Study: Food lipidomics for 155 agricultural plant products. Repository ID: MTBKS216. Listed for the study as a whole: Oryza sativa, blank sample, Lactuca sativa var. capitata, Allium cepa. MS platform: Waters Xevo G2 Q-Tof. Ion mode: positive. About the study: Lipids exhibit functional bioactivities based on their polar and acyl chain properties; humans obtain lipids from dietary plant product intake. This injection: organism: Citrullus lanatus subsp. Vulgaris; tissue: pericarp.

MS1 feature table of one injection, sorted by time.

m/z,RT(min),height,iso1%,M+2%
1354.254,9.32,4.1e2,-,-
919.851,9.32,4.0e2,-,-
723.706,9.32,3.2e2,-,-
409.381,9.33,1.4e3,-,-
301.218,9.33,6.2e2,-,-
850.800,9.33,4.9e2,-,-
894.539,9.33,3.9e2,-,-
111.090,9.33,3.3e2,-,-
893.539,9.33,3.3e2,-,-
137.111,9.33,3.3e2,-,-
281.248,9.34,1.1e3,-,-
954.841,9.34,8.8e2,52,-
699.599,9.34,7.3e2,-,-
995.830,9.34,6.9e2,-,-
114.093,9.34,6.9e2,-,-
721.640,9.34,6.7e2,-,-
396.367,9.34,6.4e2,-,-
1356.222,9.34,5.5e2,-,-
1287.263,9.34,5.0e2,85,-
1354.236,9.34,4.9e2,-,-
1377.225,9.34,3.6e2,-,-
424.408,9.34,3.6e2,-,-
722.671,9.36,9.9e2,-,-
697.651,9.36,7.4e2,-,-
908.909,9.36,6.6e2,-,-
785.525,9.36,6.3e2,-,-
688.475,9.36,4.5e2,-,-
199.171,9.36,3.8e2,-,-
996.870,9.36,3.5e2,-,-
737.693,9.37,1.1e3,-,-
149.934,9.37,8.4e2,-,-
151.124,9.37,7.3e2,-,-
735.673,9.38,1.2e3,-,-
783.510,9.38,1.1e3,28,65
842.770,9.38,9.4e2,-,-
427.377,9.38,6.3e2,-,-
338.342,9.38,3.2e2,-,-
171.150,9.39,6.4e2,-,-
871.560,9.39,4.5e2,-,-
198.160,9.39,4.1e2,-,-
721.681,9.39,3.5e2,-,-
396.374,9.40,4.1e2,-,-
819.763,9.41,1.2e3,-,-
279.162,9.41,4.4e2,-,-
824.759,9.41,3.5e2,-,-
675.690,9.42,8.1e2,-,-
737.710,9.42,7.1e2,-,-
860.797,9.42,6.0e2,-,-
852.784,9.42,5.3e2,-,-
545.494,9.42,3.3e2,-,-
709.665,9.44,3.5e2,-,-
409.381,9.44,1.4e3,-,-
674.677,9.44,1.2e3,-,-
906.845,9.44,9.4e2,-,-
866.793,9.44,5.3e2,-,-
946.870,9.44,4.1e2,-,-
183.146,9.45,9.1e2,-,-
871.580,9.46,4.2e2,-,-
850.771,9.46,3.9e2,-,-
736.694,9.46,9.5e2,-,-
155.117,9.46,7.6e2,-,-
866.816,9.46,5.3e2,61,-
708.657,9.46,5.3e2,-,-
919.635,9.46,3.4e2,-,-
190.957,9.46,1.2e3,-,-
737.708,9.46,4.5e2,-,-
137.104,9.46,4.2e2,-,-
369.351,9.46,4.1e2,-,-
411.396,9.46,3.7e2,-,-
907.853,9.47,6.0e2,-,-
872.573,9.47,4.4e2,-,-
825.756,9.47,4.4e2,-,-
727.708,9.47,3.2e2,-,-
871.794,9.47,5.9e2,-,-
155.113,9.47,3.8e2,-,-
893.525,9.48,4.4e2,-,-
139.124,9.48,1.0e3,-,-
844.804,9.48,5.8e2,-,-
750.714,9.48,3.2e2,-,-
872.816,9.49,7.0e2,-,-
114.092,9.49,5.3e2,-,-
946.878,9.49,3.9e2,-,-
392.283,9.49,7.1e2,-,-
170.155,9.50,3.2e2,-,-
183.152,9.50,8.5e2,-,-
301.213,9.50,6.4e2,-,-
992.849,9.50,5.4e2,-,-
736.665,9.50,3.8e2,-,-
726.721,9.50,3.4e2,-,-
158.158,9.50,3.1e2,-,-
190.960,9.50,8.9e2,-,-
151.120,9.50,5.5e2,-,-
170.159,9.50,3.9e2,-,-
207.158,9.51,5.4e2,-,-
156.138,9.51,4.2e2,-,-
167.035,9.51,3.9e2,-,-
234.057,9.52,3.4e2,-,-
183.148,9.52,8.3e2,-,-
866.815,9.52,6.4e2,53,-
871.578,9.52,5.8e2,-,-
